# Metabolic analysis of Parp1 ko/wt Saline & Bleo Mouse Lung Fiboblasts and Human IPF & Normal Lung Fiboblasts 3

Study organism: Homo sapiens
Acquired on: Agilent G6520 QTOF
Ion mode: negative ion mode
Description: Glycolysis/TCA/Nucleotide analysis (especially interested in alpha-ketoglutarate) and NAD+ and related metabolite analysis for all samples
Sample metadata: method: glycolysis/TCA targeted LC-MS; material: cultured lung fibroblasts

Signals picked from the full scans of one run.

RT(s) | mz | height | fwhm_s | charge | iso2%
1656 | 984.005 | 1.0e3 | 9 | - | -
1656 | 994.026 | 5.8e2 | 23 | - | -
1656 | 999.010 | 5.7e2 | 46 | - | -
1656 | 192.955 | 5.5e2 | 16 | - | -
1657 | 437.104 | 6.7e2 | 32 | - | -
1657 | 279.158 | 6.0e2 | 9 | - | -
1657 | 270.938 | 5.7e2 | 21 | - | -
1657 | 187.095 | 5.3e2 | 45 | - | -
1658 | 755.981 | 9.1e2 | 80 | - | -
1658 | 68.994 | 6.8e2 | 5 | - | -
1658 | 211.062 | 4.9e2 | 22 | - | -
1659 | 503.264 | 7.1e2 | 15 | - | -
1659 | 221.842 | 5.0e2 | 18 | - | -
1659 | 132.998 | 4.9e2 | 13 | - | -
1660 | 236.175 | 7.1e2 | 10 | - | -
1661 | 423.090 | 8.7e2 | 51 | - | -
1661 | 195.031 | 8.2e2 | 26 | - | -
1661 | 174.056 | 7.4e2 | 14 | - | -
1661 | 791.548 | 5.2e2 | 7 | - | -
1661 | 445.221 | 5.1e2 | 7 | - | -
1662 | 262.061 | 6.6e2 | 20 | - | -
1662 | 152.933 | 5.0e2 | 11 | - | -
1663 | 223.023 | 5.3e2 | 7 | - | -
1663 | 472.245 | 5.2e2 | 19 | - | -
1664 | 257.817 | 9.2e2 | 44 | - | -
1664 | 339.034 | 7.0e2 | 9 | - | -
1664 | 219.846 | 6.6e2 | 27 | - | -
1664 | 325.185 | 5.7e2 | 41 | - | -
1664 | 277.052 | 5.3e2 | 13 | - | -
1665 | 351.217 | 7.0e2 | 13 | - | -
1665 | 209.068 | 6.0e2 | 24 | - | -
1665 | 769.526 | 5.2e2 | 11 | - | -
1666 | 747.516 | 5.2e2 | 31 | - | -
1666 | 279.229 | 4.9e2 | 12 | - | -
1667 | 748.519 | 6.2e2 | 31 | - | -
1667 | 316.062 | 6.1e2 | 32 | - | -
1667 | 225.079 | 5.9e2 | 13 | - | -
1667 | 489.276 | 5.6e2 | 17 | - | -
1668 | 766.523 | 8.4e2 | 29 | - | -
1668 | 199.169 | 8.0e2 | 23 | - | -
1668 | 503.274 | 6.1e2 | 14 | - | -
1668 | 299.003 | 6.0e2 | 13 | - | -
1669 | 351.222 | 5.4e2 | 12 | - | -
1669 | 769.534 | 5.4e2 | 37 | - | -
1669 | 156.947 | 5.3e2 | 17 | - | -
1670 | 196.905 | 6.0e2 | 15 | - | -
1670 | 153.868 | 5.4e2 | 56 | - | -
1670 | 132.994 | 5.1e2 | 4 | - | -
1670 | 330.916 | 5.0e2 | 8 | - | -
1671 | 234.920 | 6.7e2 | 27 | - | -
1671 | 199.172 | 6.5e2 | 9 | - | -
1671 | 305.016 | 5.6e2 | 5 | - | -
1672 | 345.089 | 1.1e3 | 42 | - | -
1672 | 794.556 | 8.4e2 | 31 | - | -
1672 | 515.282 | 6.3e2 | 9 | - | -
1672 | 793.573 | 5.5e2 | 18 | - | -
1673 | 174.990 | 9.2e2 | 13 | - | -
1673 | 325.018 | 8.6e2 | 37 | - | -
1673 | 269.245 | 6.1e2 | 6 | - | -
1674 | 693.969 | 6.1e2 | 36 | - | -
1674 | 279.229 | 5.0e2 | 18 | - | -
1675 | 792.566 | 9.3e2 | 42 | - | -
1675 | 794.548 | 8.4e2 | 21 | - | -
1675 | 156.943 | 5.5e2 | 7 | - | -
1676 | 728.994 | 1.1e3 | 49 | - | -
1676 | 223.023 | 7.6e2 | 35 | - | -
1676 | 271.223 | 6.7e2 | 19 | - | -
1676 | 897.018 | 6.3e2 | 34 | - | -
1676 | 357.929 | 6.1e2 | 14 | - | -
1676 | 481.963 | 5.5e2 | 8 | - | -
1677 | 271.155 | 8.4e2 | 16 | - | -
1677 | 770.528 | 5.0e2 | 20 | - | -
1678 | 262.063 | 6.1e2 | 12 | - | -
1678 | 513.301 | 5.5e2 | 8 | - | -
1678 | 330.915 | 5.5e2 | 16 | - | -
1678 | 249.159 | 5.2e2 | 6 | - | -
1678 | 725.524 | 5.2e2 | 31 | - | -
1679 | 305.019 | 6.6e2 | 17 | - | -
1679 | 790.551 | 6.6e2 | 42 | - | -
1680 | 129.091 | 9.9e2 | 54 | - | -
1680 | 272.885 | 7.0e2 | 21 | - | -
1681 | 417.070 | 1.0e3 | 7 | - | -
1681 | 151.048 | 5.8e2 | 12 | - | -
1681 | 132.997 | 5.7e2 | 10 | - | -
1681 | 884.005 | 5.1e2 | 10 | - | -
1682 | 258.917 | 6.6e2 | 6 | - | -
1682 | 472.249 | 4.9e2 | 16 | - | -
1684 | 199.168 | 9.4e2 | 30 | - | -
1684 | 121.031 | 8.6e2 | 10 | - | -
1684 | 191.018 | 7.2e2 | 55 | - | -
1685 | 661.372 | 6.6e2 | 13 | - | -
1685 | 327.014 | 4.9e2 | 13 | - | -
1686 | 116.968 | 9.7e2 | 14 | - | -
1686 | 209.933 | 7.5e2 | 54 | - | -
1686 | 209.069 | 6.6e2 | 9 | - | -
1686 | 329.091 | 5.1e2 | 17 | - | -
1688 | 250.040 | 6.4e2 | 7 | - | -
1688 | 192.957 | 5.7e2 | 12 | - | -
1689 | 1176.238 | 8.4e2 | 11 | - | -
1689 | 339.032 | 7.3e2 | 13 | - | -
